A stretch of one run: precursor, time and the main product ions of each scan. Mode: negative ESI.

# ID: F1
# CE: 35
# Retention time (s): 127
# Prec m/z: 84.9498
idx	M/Z	Intensity
1	68.9550	0.05
2	84.9499	1.00

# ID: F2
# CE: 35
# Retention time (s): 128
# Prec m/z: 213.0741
idx	M/Z	Intensity
1	63.9612	0.11
2	64.9690	0.20
3	65.9684	0.01
4	92.0493	0.02
5	93.0526	0.04
6	136.0427	0.03
7	137.0463	0.02
8	141.0004	0.04
9	142.0040	0.04
10	147.0998	0.08
11	149.1154	0.12
12	156.0115	0.01
13	157.0152	0.02
14	213.0778	1.00

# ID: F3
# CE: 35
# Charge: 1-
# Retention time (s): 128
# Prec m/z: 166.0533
idx	M/Z	Intensity
1	79.9561	0.47
2	80.9639	0.04
3	166.0534	1.00

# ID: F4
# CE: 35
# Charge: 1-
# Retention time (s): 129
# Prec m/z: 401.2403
idx	M/Z	Intensity
1	61.9871	1.00
2	82.8711	0.02
3	82.9529	0.03
4	188.9386	0.19
5	206.9492	0.07
6	220.0120	0.03
7	220.0245	0.03
8	294.9032	0.12
9	312.9140	0.06
10	356.9038	0.04
11	357.2148	0.02
12	371.2287	0.03
13	401.2405	0.04

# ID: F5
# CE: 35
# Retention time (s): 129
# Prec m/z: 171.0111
idx	M/Z	Intensity
1	65.0132	0.01
2	79.9561	0.09
3	96.9589	0.01
4	99.0802	0.01
5	107.0490	0.10
6	127.0752	0.01
7	127.1118	0.01
8	143.1179	0.01
9	144.0556	0.01
10	153.0912	0.01
11	171.0112	1.00

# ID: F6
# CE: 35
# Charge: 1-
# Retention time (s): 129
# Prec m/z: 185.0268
idx	M/Z	Intensity
1	79.9561	0.10
2	121.0646	0.07
3	170.0034	0.01
4	185.0269	1.00

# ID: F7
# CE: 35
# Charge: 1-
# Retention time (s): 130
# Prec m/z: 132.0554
idx	M/Z	Intensity
1	65.0133	0.16
2	67.0289	0.71
3	74.9930	0.07
4	77.0133	0.17
5	79.0925	0.08
6	81.0444	0.17
7	91.0289	1.00
8	93.0000	0.18
9	100.8503	0.09
10	105.0446	0.29
11	132.0556	0.96

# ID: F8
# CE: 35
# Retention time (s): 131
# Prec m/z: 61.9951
idx	M/Z	Intensity
1	60.9919	0.01
2	61.9871	1.00
3	61.9952	0.39

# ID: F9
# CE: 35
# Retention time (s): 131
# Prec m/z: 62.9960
idx	M/Z	Intensity
1	62.9961	1.00

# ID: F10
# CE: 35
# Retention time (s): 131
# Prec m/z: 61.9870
idx	M/Z	Intensity
1	61.9872	1.00
2	61.9952	0.36

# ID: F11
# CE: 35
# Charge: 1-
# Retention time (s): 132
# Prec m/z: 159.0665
idx	M/Z	Intensity
1	65.0132	0.16
2	75.0039	0.11
3	78.9176	1.00
4	87.0439	0.11
5	93.0000	0.15
6	93.0526	0.12
7	95.0101	0.20
8	106.0397	0.10
9	113.0959	0.52
10	115.0752	0.13
11	117.0445	0.15
12	118.9409	0.25
13	141.0909	0.12
14	159.0663	0.23

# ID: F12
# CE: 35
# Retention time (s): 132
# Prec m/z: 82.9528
idx	M/Z	Intensity
1	66.9579	0.05
2	82.9528	1.00

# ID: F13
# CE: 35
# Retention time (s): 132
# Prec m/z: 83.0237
idx	M/Z	Intensity
1	66.9579	0.45
2	83.0238	1.00

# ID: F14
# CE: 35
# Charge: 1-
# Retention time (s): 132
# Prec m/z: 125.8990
idx	M/Z	Intensity
1	70.9423	0.02
2	79.1148	0.02
3	125.8986	1.00

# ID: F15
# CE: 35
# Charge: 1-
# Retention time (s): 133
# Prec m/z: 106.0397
idx	M/Z	Intensity
1	59.9952	0.06
2	63.9613	0.01
3	64.0180	0.11
4	65.0132	0.13
5	73.0294	0.01
6	89.0546	0.01
7	106.0398	1.00

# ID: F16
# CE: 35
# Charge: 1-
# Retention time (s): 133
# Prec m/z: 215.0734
idx	M/Z	Intensity
1	65.9570	0.12
2	66.9648	0.21
3	79.9560	0.24
4	93.0526	0.04
5	95.9510	0.03
6	96.9588	0.27
7	125.0960	0.03
8	142.9963	0.04
9	143.9998	0.06
10	144.0077	0.04
11	147.0997	0.08
12	149.1154	0.14
13	171.1018	0.04
14	215.0734	1.00

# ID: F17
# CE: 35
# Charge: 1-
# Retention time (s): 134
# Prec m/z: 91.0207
idx	M/Z	Intensity
1	50.0024	0.09
2	59.9660	0.14
3	74.9895	1.00
4	75.9609	0.13
5	91.0208	0.48

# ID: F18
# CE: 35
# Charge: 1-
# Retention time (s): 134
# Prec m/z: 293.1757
idx	M/Z	Intensity
1	71.0126	0.09
2	79.9561	0.04
3	96.9588	0.04
4	192.1145	0.05
5	218.0946	0.02
6	218.9954	0.03
7	219.0069	0.05
8	220.1464	0.45
9	221.1542	1.00
10	236.1050	0.83
11	293.1771	0.30

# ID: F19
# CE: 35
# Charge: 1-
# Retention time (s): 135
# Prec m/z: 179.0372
idx	M/Z	Intensity
1	64.9690	0.04
2	79.9561	0.70
3	80.9639	0.11
4	90.9847	0.03
5	96.9588	0.21
6	97.0283	0.12
7	107.0490	0.11
8	121.0284	0.05
9	135.0441	0.14
10	135.0805	0.05
11	149.0000	0.04
12	156.9202	0.05
13	176.9859	0.04
14	179.0376	1.00

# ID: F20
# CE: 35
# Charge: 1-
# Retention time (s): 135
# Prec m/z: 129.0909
idx	M/Z	Intensity
1	55.8973	0.06
2	113.8972	0.06
3	129.0910	1.00

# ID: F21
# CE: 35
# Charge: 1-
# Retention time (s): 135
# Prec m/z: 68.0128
idx	M/Z	Intensity
1	50.0024	0.40
2	57.8709	0.01
3	59.9331	0.01
4	62.5419	0.01
5	65.3166	0.01
6	65.9973	0.03
7	68.0129	1.00

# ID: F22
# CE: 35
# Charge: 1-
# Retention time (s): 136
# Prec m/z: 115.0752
idx	M/Z	Intensity
1	72.9538	0.01
2	80.0340	0.01
3	89.9270	0.01
4	115.0752	1.00

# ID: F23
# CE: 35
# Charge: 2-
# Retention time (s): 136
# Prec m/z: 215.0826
idx	M/Z	Intensity
1	59.0126	0.05
2	65.9570	0.14
3	66.9648	0.36
4	66.9733	0.05
5	79.9561	1.00
6	95.9510	0.11
7	96.9589	0.85
8	125.0960	0.12
9	143.9999	0.07
10	147.0998	0.15
11	149.1155	0.23
12	171.1017	0.05
13	171.1495	0.05
14	215.0832	0.29

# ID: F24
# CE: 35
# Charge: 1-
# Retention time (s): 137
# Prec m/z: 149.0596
idx	M/Z	Intensity
1	78.9579	0.58
2	105.0696	0.35
3	119.0486	0.07
4	121.0282	0.14
5	149.0599	1.00

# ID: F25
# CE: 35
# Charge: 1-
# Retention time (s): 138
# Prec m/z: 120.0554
idx	M/Z	Intensity
1	65.0133	0.03
2	65.9972	0.02
3	68.9969	0.05
4	70.9031	0.02
5	79.0289	0.03
6	93.0080	0.02
7	120.0556	1.00

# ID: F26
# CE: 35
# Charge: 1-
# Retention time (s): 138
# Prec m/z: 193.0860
idx	M/Z	Intensity
1	59.0126	0.29
2	61.0282	0.05
3	80.0255	0.05
4	80.9638	0.04
5	81.0333	0.08
6	105.0544	0.18
7	121.0284	0.04
8	121.0646	0.13
9	131.0856	0.04
10	147.0804	0.06
11	149.0235	0.05
12	149.0598	0.06
13	149.0961	1.00
14	193.0861	0.15

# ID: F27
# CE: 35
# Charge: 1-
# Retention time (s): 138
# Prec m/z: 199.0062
idx	M/Z	Intensity
1	57.0333	0.03
2	59.0126	0.02
3	72.9918	0.02
4	79.9560	0.04
5	83.0489	0.01
6	85.0282	0.02
7	93.0332	0.03
8	135.0440	0.33
9	137.0596	0.02
10	137.0961	0.04
11	155.0700	0.02
12	155.1066	0.05
13	181.0863	0.02
14	199.0063	1.00

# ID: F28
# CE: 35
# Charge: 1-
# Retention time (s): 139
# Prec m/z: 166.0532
idx	M/Z	Intensity
1	79.9561	0.47
2	80.9639	0.04
3	166.0534	1.00

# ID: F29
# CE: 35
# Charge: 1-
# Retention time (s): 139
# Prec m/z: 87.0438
idx	M/Z	Intensity
1	52.0375	0.03
2	79.0547	0.03
3	87.0439	1.00

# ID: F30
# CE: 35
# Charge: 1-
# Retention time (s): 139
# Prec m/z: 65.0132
idx	M/Z	Intensity
1	64.0054	0.02
2	64.9690	0.01
3	65.0132	1.00

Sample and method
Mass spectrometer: Q Exactive
Study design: Stable-isotope probing of natural marine microbial communities from Puget Sound seawater spiked with 13C7,15N-labelled homarine. Particulate samples were collected over a time course (0 to 96 hours) to track homarine degradation products, with unamended seawater as control.
Method: HILIC negative mode DDA
Run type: pooled QC
Sample: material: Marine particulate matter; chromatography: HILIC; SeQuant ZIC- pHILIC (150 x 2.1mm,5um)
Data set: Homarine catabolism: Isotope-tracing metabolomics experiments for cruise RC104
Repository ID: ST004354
